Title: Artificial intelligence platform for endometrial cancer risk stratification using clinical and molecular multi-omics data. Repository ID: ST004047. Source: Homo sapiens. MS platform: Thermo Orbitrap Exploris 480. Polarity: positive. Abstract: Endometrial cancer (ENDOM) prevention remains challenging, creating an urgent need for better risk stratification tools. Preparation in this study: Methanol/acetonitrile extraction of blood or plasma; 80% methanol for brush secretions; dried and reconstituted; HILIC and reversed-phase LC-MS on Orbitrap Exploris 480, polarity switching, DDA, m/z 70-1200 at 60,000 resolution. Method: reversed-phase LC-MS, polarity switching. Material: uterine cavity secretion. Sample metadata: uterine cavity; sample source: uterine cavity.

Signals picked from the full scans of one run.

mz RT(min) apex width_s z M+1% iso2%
836.594 6.68 5.2e5 9 - - -
291.205 6.68 5.0e5 3 - - -
655.237 6.69 8.0e6 5 1 38 11
244.264 6.69 4.8e6 5 1 22 -
70.362 6.69 1.7e6 5 - - -
677.219 6.69 8.1e5 4 - - -
233.117 6.69 7.0e5 3 - - -
70.474 6.69 6.0e5 3 - - -
98.984 6.71 5.2e6 5 - - -
255.073 6.71 2.1e6 5 - - -
299.269 6.71 1.3e6 4 - - -
277.055 6.71 1.0e6 5 - - -
321.251 6.71 7.5e5 3 - - -
792.567 6.72 8.6e5 7 1 36 -
748.541 6.73 1.0e6 4 1 35 -
277.118 6.73 8.0e5 5 - - -
200.164 6.74 2.5e6 8 - - -
212.237 6.74 2.3e6 5 1 20 -
413.137 6.74 7.7e5 5 - - -
704.515 6.75 1.1e6 7 - - -
665.245 6.76 1.1e6 6 - - -
660.489 6.76 9.9e5 8 1 42 -
393.286 6.77 9.7e6 4 1 24 -
86.097 6.77 8.3e6 3 - - -
434.312 6.77 7.6e6 4 1 25 12
463.364 6.77 5.4e6 4 1 30 -
477.346 6.77 2.6e6 3 1 32 -
172.170 6.77 7.6e5 4 - - -
687.227 6.77 6.4e5 6 - - -
488.298 6.77 6.3e5 4 - - -
292.202 6.77 5.9e5 3 - - -
412.284 6.77 5.6e5 4 - - -
131.085 6.77 5.5e5 4 - - -
616.463 6.78 1.3e6 8 1 26 -
414.215 6.78 9.8e5 3 - - -
336.251 6.78 7.7e5 7 - - -
493.375 6.78 5.9e5 3 - - -
615.245 6.79 9.1e5 7 1 52 -
572.437 6.79 7.0e5 7 - - -
310.235 6.80 7.4e6 4 1 18 -
228.196 6.80 5.6e6 5 1 13 -
290.269 6.80 4.3e6 5 1 18 -
254.248 6.80 9.6e5 5 - - -
971.033 6.80 7.6e5 4 - - -
193.159 6.82 9.5e5 5 - - -
327.008 6.82 9.3e5 5 - - -
329.005 6.82 8.3e5 4 - - -
528.411 6.82 6.5e5 10 - - -
251.000 6.82 5.9e5 4 - - -
971.284 6.82 5.0e5 5 - - -
246.152 6.83 7.6e6 9 1 12 5
247.079 6.83 5.1e5 3 - - -
254.115 6.84 7.6e6 3 1 15 -
188.071 6.84 2.6e6 4 - - -
203.094 6.84 2.2e6 3 - - -
204.102 6.84 1.2e6 3 - - -
843.623 6.84 8.7e5 2 - - -
456.332 6.84 6.6e5 3 - - -
143.085 6.84 5.0e5 3 - - -
286.144 6.85 2.0e6 4 - - -
173.078 6.85 7.1e5 75 - - -
287.139 6.86 5.9e5 5 - - -
256.300 6.88 1.9e6 6 1 18 -
298.189 6.88 1.4e6 3 - - -
392.279 6.88 7.5e5 4 - - -
647.271 6.88 7.0e5 5 1 38 -
346.331 6.88 6.2e5 4 - - -
534.316 6.89 3.5e6 5 1 26 -
276.207 6.89 3.2e6 3 - - -
324.287 6.89 1.2e6 4 - - -
386.290 6.89 9.4e5 7 - - -
304.285 6.90 9.1e6 4 1 15 -
469.183 6.90 1.4e6 5 1 31 -
429.191 6.90 1.0e6 5 - - -
242.212 6.90 5.8e5 3 - - -
86.097 6.91 8.5e6 9 - - -
368.279 6.91 5.6e6 3 1 22 -
264.194 6.91 7.2e5 3 - - -
415.211 6.94 2.1e6 3 1 23 -
269.129 6.94 1.2e6 4 - - -
453.168 6.94 5.2e5 3 - - -
547.219 6.95 2.7e6 5 1 33 -
255.064 6.95 2.6e6 5 - - -
437.193 6.95 2.2e6 4 1 29 -
473.265 6.95 1.2e6 3 - - -
280.264 6.95 1.2e6 4 - - -
311.185 6.95 6.2e5 3 - - -
340.041 6.95 5.8e5 5 - - -
530.192 6.95 5.4e5 5 - - -
258.280 6.96 5.3e6 4 1 19 -
569.200 6.96 9.2e5 5 - - -
356.279 6.96 8.7e5 5 - - -
283.238 6.97 2.1e6 3 - - -
305.220 6.97 2.0e6 3 1 20 -
297.133 6.98 9.2e6 7 1 19 -
254.212 6.98 4.0e6 3 1 20 -
294.204 6.98 2.8e6 3 1 17 -
469.162 6.98 1.3e6 7 - - -
272.222 6.98 7.6e5 4 - - -
224.187 6.98 6.0e5 3 - - -
268.227 6.99 1.2e6 4 - - -
269.175 6.99 8.6e5 4 - - -
251.201 6.99 5.2e5 3 - - -
344.279 7.00 1.0e7 3 1 24 3
290.209 7.00 1.3e6 4 - - -
439.353 7.00 5.0e5 5 - - -
764.536 7.01 7.1e5 3 - - -
337.104 7.01 5.6e5 3 - - -
72.081 7.03 3.3e6 59 - - -
469.183 7.03 9.8e5 4 1 22 -
269.129 7.04 1.5e6 4 1 21 -
209.154 7.04 1.3e6 4 - - -
720.510 7.04 1.0e6 4 1 43 -
133.065 7.05 3.9e6 9 1 13 -
76.076 7.05 3.4e6 58 - - -
279.123 7.05 1.4e6 8 - - -
431.206 7.05 9.7e5 5 1 35 -
676.484 7.06 1.3e6 3 1 40 -
489.224 7.06 1.1e6 3 - - -
209.117 7.06 7.9e5 5 - - -
105.070 7.06 6.8e5 15 - - -
679.584 7.07 7.6e6 5 1 40 12
75.055 7.07 3.8e6 74 - - -
72.081 7.07 3.6e6 9 - - -
415.153 7.07 9.4e5 5 - - -
484.269 7.07 8.1e5 4 1 43 -
660.489 7.07 7.4e5 4 - - -
71.502 7.07 5.6e5 3 - - -
306.243 7.07 5.4e5 5 - - -
364.245 7.07 5.2e5 4 - - -
135.080 7.08 1.9e6 3 - - -
632.458 7.08 1.8e6 3 1 41 -
605.237 7.08 1.5e6 5 1 49 -
138.089 7.08 1.2e6 104 - - -
583.756 7.08 1.2e6 3 - - -
307.188 7.08 8.1e5 3 - - -
86.097 7.09 9.9e6 6 - - -
272.295 7.09 3.4e6 4 1 15 -
295.261 7.09 1.7e6 5 - - -
93.037 7.09 1.3e6 60 - - -
432.238 7.10 6.2e6 4 1 30 -
135.080 7.10 3.9e6 3 1 10 -
281.139 7.10 3.3e6 4 1 18 -
516.295 7.10 2.0e6 4 1 30 -
851.396 7.10 1.9e6 3 1 40 -
295.118 7.10 1.7e6 3 - - -
91.054 7.10 1.4e6 4 - - -
107.086 7.10 1.3e6 5 - - -
397.201 7.10 1.3e6 3 - - -
1069.186 7.10 9.2e5 3 - - -
572.437 7.10 5.5e5 3 - - -
502.316 7.10 5.1e5 3 - - -
588.431 7.11 2.1e6 4 1 43 -
412.306 7.11 1.8e6 4 1 15 -
447.310 7.11 1.1e6 4 - - -
772.541 7.11 6.5e5 5 - - -
189.086 7.12 1.1e6 3 - - -
295.190 7.12 6.9e5 3 - - -
549.360 7.12 5.1e5 3 - - -
544.406 7.14 2.2e6 4 1 27 -
259.167 7.14 1.4e6 3 - - -
339.154 7.14 1.3e6 3 1 29 -
201.164 7.14 9.5e5 3 - - -
256.264 7.14 6.4e5 4 - - -
219.174 7.14 5.7e5 5 - - -
530.192 7.14 5.6e5 3 - - -
316.321 7.15 8.7e6 5 1 22 -
1125.569 7.15 7.8e5 8 - - -
286.274 7.15 5.0e5 6 - - -
500.379 7.16 2.1e6 3 1 35 -
704.514 7.16 7.1e5 5 - - -
1125.317 7.16 6.3e5 9 2 71 -
728.515 7.17 1.1e6 5 1 42 -
433.331 7.17 5.9e5 4 - - -
464.384 7.17 5.3e5 3 - - -
388.306 7.18 1.8e6 7 - - -
355.263 7.18 1.3e6 3 - - -
373.187 7.18 1.1e6 3 - - -
317.124 7.18 6.7e5 3 - - -
456.353 7.19 1.8e6 4 1 25 -
107.967 7.19 1.5e6 37 - - -
684.489 7.19 1.3e6 5 1 34 -
172.170 7.19 1.0e6 3 - - -
250.178 7.19 7.3e5 5 - - -
689.444 7.19 5.4e5 5 - - -
453.368 7.20 4.6e6 3 1 26 -
493.361 7.20 1.5e6 3 1 33 -
210.185 7.20 7.1e5 4 - - -
364.246 7.20 6.5e5 4 - - -
266.173 7.20 5.2e5 3 - - -
358.295 7.21 3.8e6 4 1 19 -
412.327 7.21 1.3e6 3 - - -
645.418 7.21 6.6e5 5 - - -
119.086 7.22 4.4e6 4 1 9 -
240.232 7.22 3.9e6 4 - - -
256.227 7.22 2.9e6 4 1 15 -
343.295 7.22 2.9e6 4 1 23 -
278.209 7.22 2.8e6 4 1 18 -
272.295 7.22 1.7e6 5 1 21 -
640.463 7.22 1.4e6 5 1 30 -
